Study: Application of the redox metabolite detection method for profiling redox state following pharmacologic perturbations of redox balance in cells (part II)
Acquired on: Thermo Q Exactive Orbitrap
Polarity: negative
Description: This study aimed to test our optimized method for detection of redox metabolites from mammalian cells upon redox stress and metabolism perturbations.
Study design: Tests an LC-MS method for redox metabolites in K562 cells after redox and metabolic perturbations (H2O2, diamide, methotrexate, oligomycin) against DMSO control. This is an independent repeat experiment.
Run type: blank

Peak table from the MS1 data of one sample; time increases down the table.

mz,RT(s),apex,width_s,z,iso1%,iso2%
365.071,39,1.8e4,17,-,-,-
295.207,39,1.6e4,4,-,-,-
230.155,39,1.6e4,7,-,-,-
139.077,39,1.6e4,7,-,-,-
246.898,39,1.6e4,6,-,-,-
206.943,39,1.6e4,10,-,-,-
247.931,39,1.5e4,3,-,-,-
241.108,39,1.5e4,7,-,-,-
291.160,39,1.4e4,15,-,-,-
330.010,39,1.4e4,4,-,-,-
461.063,39,1.3e4,6,-,-,-
242.104,39,1.3e4,7,-,-,-
336.869,39,1.3e4,7,-,-,-
72.993,41,2.1e4,18,-,-,-
74.033,41,2.1e4,12,-,-,-
80.012,41,1.9e4,32,-,-,-
376.861,41,1.9e4,13,-,-,-
306.985,41,1.8e4,15,-,-,-
221.082,41,1.8e4,15,-,-,-
229.935,41,1.7e4,9,-,-,-
445.318,41,1.7e4,9,-,-,-
267.161,41,1.6e4,28,-,-,-
286.890,41,1.6e4,6,-,-,-
352.004,41,1.6e4,4,-,-,-
307.167,41,1.5e4,6,-,-,-
290.902,41,1.5e4,6,-,-,-
308.058,41,1.5e4,16,-,-,-
492.872,41,1.4e4,6,-,-,-
691.555,41,1.3e4,9,-,-,-
314.007,41,1.3e4,9,-,-,-
154.948,42,2.4e4,13,-,-,-
490.874,42,2.0e4,6,-,-,-
315.056,42,1.9e4,6,-,-,-
365.177,42,1.8e4,13,-,-,-
163.077,42,1.8e4,10,-,-,-
107.934,44,2.4e4,21,-,-,-
321.107,44,2.3e4,7,-,-,-
105.056,44,2.1e4,16,-,-,-
174.041,44,2.1e4,19,-,-,-
286.923,44,2.1e4,6,-,-,-
103.040,44,2.0e4,15,-,-,-
116.035,44,2.0e4,16,-,-,-
180.067,44,1.8e4,6,-,-,-
83.014,44,1.6e4,9,-,-,-
142.051,44,1.6e4,7,-,-,-
229.072,44,1.6e4,13,-,-,-
341.206,44,1.6e4,22,-,-,-
454.318,44,1.5e4,7,-,-,-
456.835,44,1.5e4,6,-,-,-
111.045,45,2.8e4,73,-,-,-
93.018,45,2.1e4,13,-,-,-
132.930,45,2.0e4,10,-,-,-
112.040,45,2.0e4,6,-,-,-
295.207,45,1.9e4,3,-,-,-
254.919,45,1.9e4,4,-,-,-
158.072,45,1.8e4,9,-,-,-
490.302,45,1.8e4,4,-,-,-
298.047,45,1.6e4,18,-,-,-
353.201,45,1.6e4,7,-,-,-
444.200,45,1.3e4,6,-,-,-
419.874,47,2.7e4,4,-,-,-
254.076,47,2.6e4,22,-,-,-
282.911,47,2.4e4,4,-,-,-
428.311,47,1.8e4,12,-,-,-
239.093,47,1.8e4,3,-,-,-
239.202,47,1.5e4,7,-,-,-
353.216,47,1.5e4,9,-,-,-
243.160,47,1.3e4,9,-,-,-
276.161,47,1.3e4,7,-,-,-
151.077,48,2.3e4,23,-,-,-
262.145,48,2.1e4,14,-,-,-
180.989,48,2.1e4,6,-,-,-
295.138,48,1.8e4,7,-,-,-
299.149,48,1.7e4,10,-,-,-
247.170,48,1.5e4,22,-,-,-
293.143,48,1.4e4,3,-,-,-
323.169,48,1.4e4,9,-,-,-
327.218,48,1.3e4,6,-,-,-
280.903,49,1.4e4,6,-,-,-
212.002,50,2.9e4,22,-,-,-
209.091,50,2.2e4,18,-,-,-
219.114,50,2.2e4,7,-,-,-
123.045,50,1.8e4,7,-,-,-
329.884,50,1.6e4,6,-,-,-
317.891,50,1.6e4,3,-,-,-
410.162,50,1.6e4,6,-,-,-
665.540,50,1.4e4,6,-,-,-
79.957,50,1.3e4,7,-,-,-
328.879,51,2.8e4,9,-,-,-
291.025,51,2.6e4,6,-,-,-
121.066,51,2.3e4,6,-,-,-
130.095,51,2.3e4,9,-,-,-
456.835,51,2.2e4,4,-,-,-
107.934,51,2.1e4,13,-,-,-
141.056,51,2.1e4,16,-,-,-
206.938,51,2.0e4,7,-,-,-
223.077,51,2.0e4,31,-,-,-
114.936,51,1.9e4,18,-,-,-
199.983,51,1.9e4,7,-,-,-
322.103,51,1.8e4,9,-,-,-
149.010,51,1.8e4,12,-,-,-
286.923,51,1.4e4,7,-,-,-
325.157,51,1.4e4,3,-,-,-
394.851,51,1.3e4,7,-,-,-
327.985,53,2.6e4,10,-,-,-
140.072,53,2.4e4,9,-,-,-
145.014,53,1.9e4,21,-,-,-
125.097,53,1.8e4,6,-,-,-
396.990,53,1.8e4,20,-,-,-
262.153,53,1.8e4,6,-,-,-
309.280,53,1.7e4,27,-,-,-
166.041,53,1.7e4,39,-,-,-
239.202,53,1.6e4,6,-,-,-
96.009,53,1.5e4,6,-,-,-
246.898,53,1.5e4,4,-,-,-
429.323,53,1.3e4,6,-,-,-
109.041,54,2.5e4,21,-,-,-
93.001,54,2.3e4,24,-,-,-
223.109,54,2.0e4,11,-,-,-
271.228,54,1.9e4,9,-,-,-
464.992,54,1.7e4,10,-,-,-
252.091,54,1.6e4,3,-,-,-
308.296,54,1.6e4,4,-,-,-
194.940,54,1.6e4,6,-,-,-
221.082,54,1.4e4,9,-,-,-
293.212,54,1.3e4,4,-,-,-
257.240,56,2.0e4,19,-,-,-
96.985,56,1.7e4,6,-,-,-
180.989,56,1.6e4,6,-,-,-
376.861,56,1.3e4,7,-,-,-
86.025,57,2.3e4,8,-,-,-
397.199,57,2.1e4,4,-,-,-
225.161,57,2.0e4,8,-,-,-
275.013,57,1.6e4,23,-,-,-
311.295,57,1.6e4,10,-,-,-
367.359,57,1.6e4,12,-,-,-
124.040,59,2.5e4,36,-,-,-
183.139,59,2.2e4,17,-,-,-
72.993,59,2.1e4,19,-,-,-
158.073,59,1.9e4,7,-,-,-
85.004,59,1.8e4,18,-,-,-
266.151,59,1.7e4,11,-,-,-
137.987,59,1.6e4,6,-,-,-
239.066,59,1.5e4,3,-,-,-
522.323,59,1.4e4,7,-,-,-
152.072,60,2.8e4,13,-,-,-
201.077,60,2.5e4,53,-,-,-
201.113,60,2.4e4,14,-,-,-
192.103,60,2.3e4,21,-,-,-
149.061,60,2.0e4,17,-,-,-
473.911,60,1.8e4,4,-,-,-
215.093,60,1.8e4,10,-,-,-
466.988,60,1.6e4,6,-,-,-
243.160,60,1.6e4,13,-,-,-
475.322,60,1.5e4,10,-,-,-
168.013,62,3.0e4,13,-,-,-
103.040,62,3.0e4,35,-,-,-
260.849,62,2.9e4,29,-,-,-
116.934,62,2.7e4,10,-,-,-
141.020,62,2.2e4,9,-,-,-
182.989,62,2.1e4,15,-,-,-
170.102,62,2.0e4,9,-,-,-
212.075,62,2.0e4,7,-,-,-
139.938,62,1.8e4,11,-,-,-
230.155,62,1.6e4,8,-,-,-
423.235,62,1.6e4,22,-,-,-
139.077,62,1.5e4,9,-,-,-
236.079,62,1.5e4,7,-,-,-
120.972,65,2.7e4,15,-,-,-
300.842,65,2.4e4,17,-,-,-
132.930,65,2.2e4,21,-,-,-
394.868,65,2.1e4,15,-,-,-
340.803,65,2.0e4,13,-,-,-
174.041,65,1.9e4,15,-,-,-
254.852,65,1.8e4,6,-,-,-
112.988,65,1.7e4,12,-,-,-
228.161,65,1.6e4,10,-,-,-
456.804,65,1.4e4,6,-,-,-
325.157,65,1.3e4,8,-,-,-
251.165,67,2.6e4,6,-,-,-
154.943,67,2.2e4,9,-,-,-
309.102,67,2.1e4,55,-,-,-
158.082,67,1.9e4,11,-,-,-
419.874,67,1.5e4,9,-,-,-
273.883,67,1.5e4,13,-,-,-
365.071,67,1.3e4,4,-,-,-
423.183,67,1.3e4,13,-,-,-
262.873,69,2.8e4,11,-,-,-
158.944,69,2.6e4,13,-,-,-
201.113,69,2.4e4,9,-,-,-
226.109,69,2.2e4,7,-,-,-
366.814,69,1.9e4,17,-,-,-
219.114,69,1.8e4,13,-,-,-
251.148,69,1.8e4,15,-,-,-
252.091,69,1.7e4,11,-,-,-
293.195,69,1.7e4,9,-,-,-
393.957,69,1.7e4,11,-,-,-
243.160,69,1.6e4,4,-,-,-
395.091,69,1.4e4,7,-,-,-
152.072,71,3.0e4,59,-,-,-
196.903,71,2.4e4,20,-,-,-
151.077,71,2.3e4,20,-,-,-
149.061,71,2.1e4,28,-,-,-
83.014,71,2.0e4,20,-,-,-
353.201,71,1.6e4,17,-,-,-
324.860,71,1.5e4,15,-,-,-
318.888,71,1.4e4,4,-,-,-
229.145,71,1.4e4,11,-,-,-
278.850,71,1.3e4,4,-,-,-
337.050,73,2.8e4,4,-,-,-
141.056,73,2.3e4,9,-,-,-
125.061,73,2.2e4,20,-,-,-
125.097,73,1.9e4,17,-,-,-
316.141,73,1.5e4,13,-,-,-
431.031,73,1.4e4,17,-,-,-
454.318,73,1.3e4,13,-,-,-
429.323,75,2.2e4,9,-,-,-
299.045,75,1.7e4,4,-,-,-
394.852,75,1.7e4,7,-,-,-
173.046,75,1.6e4,9,-,-,-
156.067,78,2.7e4,9,-,-,-
290.945,78,2.6e4,14,-,-,-
390.832,78,2.5e4,38,-,-,-
115.007,78,2.5e4,22,-,-,-
180.989,78,2.4e4,22,-,-,-
298.247,78,2.3e4,11,-,-,-
197.155,78,2.2e4,9,-,-,-
182.989,78,2.1e4,17,-,-,-
321.107,78,1.9e4,13,-,-,-
289.891,78,1.5e4,14,-,-,-
348.883,78,1.4e4,11,-,-,-
262.153,78,1.4e4,17,-,-,-
209.091,78,1.3e4,9,-,-,-
266.151,79,1.5e4,9,-,-,-
183.139,80,2.1e4,20,-,-,-
121.066,80,2.0e4,22,-,-,-
114.936,80,1.9e4,9,-,-,-
302.865,80,1.8e4,20,-,-,-
228.161,80,1.6e4,8,-,-,-
285.867,80,1.3e4,4,-,-,-
492.871,80,1.3e4,11,-,-,-
227.129,82,2.7e4,25,-,-,-
464.991,82,2.6e4,8,-,-,-
114.020,82,2.3e4,11,-,-,-
115.921,82,2.2e4,9,-,-,-
235.182,82,2.2e4,24,-,-,-
275.013,82,2.1e4,13,-,-,-
96.009,82,1.9e4,11,-,-,-
254.919,82,1.8e4,9,-,-,-
471.142,82,1.6e4,4,-,-,-
295.183,82,1.5e4,17,-,-,-
221.082,82,1.4e4,13,-,-,-
322.103,82,1.4e4,11,-,-,-
314.886,82,1.3e4,8,-,-,-
522.323,82,1.3e4,15,-,-,-
254.076,84,3.0e4,4,-,-,-
80.012,84,2.6e4,17,-,-,-
145.087,84,2.5e4,35,-,-,-
403.265,84,2.2e4,11,-,-,-
299.099,84,2.0e4,20,-,-,-
309.280,84,1.7e4,9,-,-,-
252.091,84,1.7e4,13,-,-,-
239.202,84,1.6e4,7,-,-,-
323.169,84,1.6e4,9,-,-,-
182.931,84,1.5e4,9,-,-,-
247.170,84,1.4e4,13,-,-,-
395.969,84,1.3e4,13,-,-,-
140.072,86,2.4e4,24,-,-,-
194.877,86,2.3e4,22,-,-,-
123.056,86,2.3e4,9,-,-,-
265.164,86,2.3e4,13,-,-,-
93.001,86,2.0e4,17,-,-,-
299.149,86,1.8e4,13,-,-,-
88.988,86,1.7e4,11,-,-,-
377.143,86,1.7e4,11,-,-,-
276.161,86,1.7e4,7,-,-,-
386.183,86,1.3e4,9,-,-,-
295.207,89,2.9e4,7,-,-,-
328.925,89,2.5e4,20,-,-,-
213.143,89,2.1e4,15,-,-,-
213.150,89,2.1e4,20,-,-,-
168.013,89,2.1e4,33,-,-,-
396.989,89,1.9e4,4,-,-,-
325.157,89,1.5e4,11,-,-,-
293.143,89,1.4e4,11,-,-,-
473.911,90,1.4e4,21,-,-,-
282.911,90,1.4e4,9,-,-,-
153.092,91,2.7e4,26,-,-,-
280.903,91,2.5e4,7,-,-,-
173.046,91,2.2e4,11,-,-,-
300.842,91,2.0e4,13,-,-,-
311.296,91,1.8e4,13,-,-,-
158.944,91,1.8e4,9,-,-,-
434.843,91,1.6e4,11,-,-,-
227.166,91,1.6e4,13,-,-,-
456.835,91,1.6e4,7,-,-,-
366.814,91,1.5e4,13,-,-,-
433.027,91,1.3e4,8,-,-,-
123.902,93,2.6e4,15,-,-,-
150.002,93,2.2e4,15,-,-,-
192.103,93,2.1e4,20,-,-,-
156.067,93,2.1e4,17,-,-,-
132.930,93,2.0e4,9,-,-,-
177.129,93,2.0e4,11,-,-,-
353.216,93,1.8e4,7,-,-,-
227.093,93,1.7e4,9,-,-,-
321.001,93,1.6e4,11,-,-,-
158.072,93,1.5e4,9,-,-,-
348.883,93,1.5e4,10,-,-,-
381.028,93,1.4e4,12,-,-,-
289.891,93,1.4e4,9,-,-,-
228.161,93,1.3e4,11,-,-,-
142.051,95,2.5e4,15,-,-,-
356.997,95,2.5e4,13,-,-,-
245.875,95,2.4e4,16,-,-,-
351.161,95,2.2e4,7,-,-,-
523.939,95,2.0e4,7,-,-,-
264.908,95,1.9e4,11,-,-,-
286.013,95,1.8e4,9,-,-,-
197.155,95,1.7e4,9,-,-,-
309.280,95,1.4e4,7,-,-,-
433.919,95,1.4e4,15,-,-,-
243.160,95,1.4e4,9,-,-,-
240.143,97,2.4e4,31,-,-,-
379.882,97,2.2e4,13,-,-,-
224.166,97,2.1e4,20,-,-,-
275.013,97,1.7e4,8,-,-,-
221.082,97,1.6e4,4,-,-,-
158.082,97,1.6e4,9,-,-,-
352.004,97,1.6e4,7,-,-,-
330.010,97,1.4e4,7,-,-,-
166.041,99,2.9e4,13,-,-,-
114.020,99,2.8e4,22,-,-,-
74.033,99,2.6e4,26,-,-,-
401.292,99,2.3e4,10,-,-,-
282.911,99,2.2e4,11,-,-,-
313.175,99,1.8e4,44,-,-,-
257.240,99,1.5e4,7,-,-,-
247.170,99,1.5e4,4,-,-,-
262.153,99,1.4e4,9,-,-,-
299.044,99,1.3e4,4,-,-,-
365.177,102,2.6e4,15,-,-,-
126.031,102,2.0e4,15,-,-,-
298.048,102,2.0e4,11,-,-,-
225.025,102,1.7e4,7,-,-,-
169.135,102,1.6e4,9,-,-,-
373.046,104,2.6e4,7,-,-,-
300.939,104,2.5e4,6,-,-,-
127.004,104,2.0e4,13,-,-,-
112.040,104,2.0e4,9,-,-,-
145.014,104,1.9e4,17,-,-,-
309.280,104,1.7e4,9,-,-,-
418.867,104,1.4e4,13,-,-,-
246.898,104,1.4e4,15,-,-,-
228.160,104,1.3e4,9,-,-,-
297.280,104,1.3e4,24,-,-,-
261.133,104,1.3e4,11,-,-,-
226.018,105,3.0e4,15,-,-,-
129.039,106,3.0e4,20,-,-,-
395.152,106,2.8e4,10,-,-,-
207.012,106,2.7e4,24,-,-,-
188.093,106,2.5e4,61,-,-,-
257.982,106,2.5e4,6,-,-,-
115.007,106,2.5e4,11,-,-,-
207.103,106,2.2e4,44,-,-,-
93.019,106,2.0e4,9,-,-,-
125.024,106,1.9e4,13,-,-,-
252.091,106,1.8e4,7,-,-,-
151.077,106,1.8e4,11,-,-,-
323.169,106,1.8e4,9,-,-,-
490.874,106,1.8e4,20,-,-,-
492.872,106,1.8e4,9,-,-,-
282.948,106,1.7e4,9,-,-,-
397.199,106,1.6e4,7,-,-,-
275.013,106,1.6e4,7,-,-,-
471.142,106,1.6e4,13,-,-,-
251.148,106,1.5e4,7,-,-,-
299.149,106,1.4e4,11,-,-,-
475.322,106,1.4e4,7,-,-,-
257.176,106,1.4e4,9,-,-,-
209.091,108,2.5e4,22,-,-,-
136.041,108,2.4e4,11,-,-,-
149.061,108,2.3e4,11,-,-,-
224.166,108,2.3e4,11,-,-,-
105.056,108,2.3e4,13,-,-,-
243.124,108,2.2e4,4,-,-,-
225.026,108,1.9e4,7,-,-,-
224.028,108,1.8e4,11,-,-,-
295.156,108,1.7e4,7,-,-,-
328.156,108,1.7e4,9,-,-,-
125.061,108,1.7e4,11,-,-,-
293.195,108,1.6e4,17,-,-,-
505.209,108,1.5e4,9,-,-,-
300.842,108,1.4e4,7,-,-,-
445.318,108,1.3e4,4,-,-,-
223.888,108,1.3e4,7,-,-,-
308.296,108,1.3e4,9,-,-,-
243.197,109,1.9e4,15,-,-,-
523.940,109,1.3e4,13,-,-,-
139.077,110,2.7e4,20,-,-,-
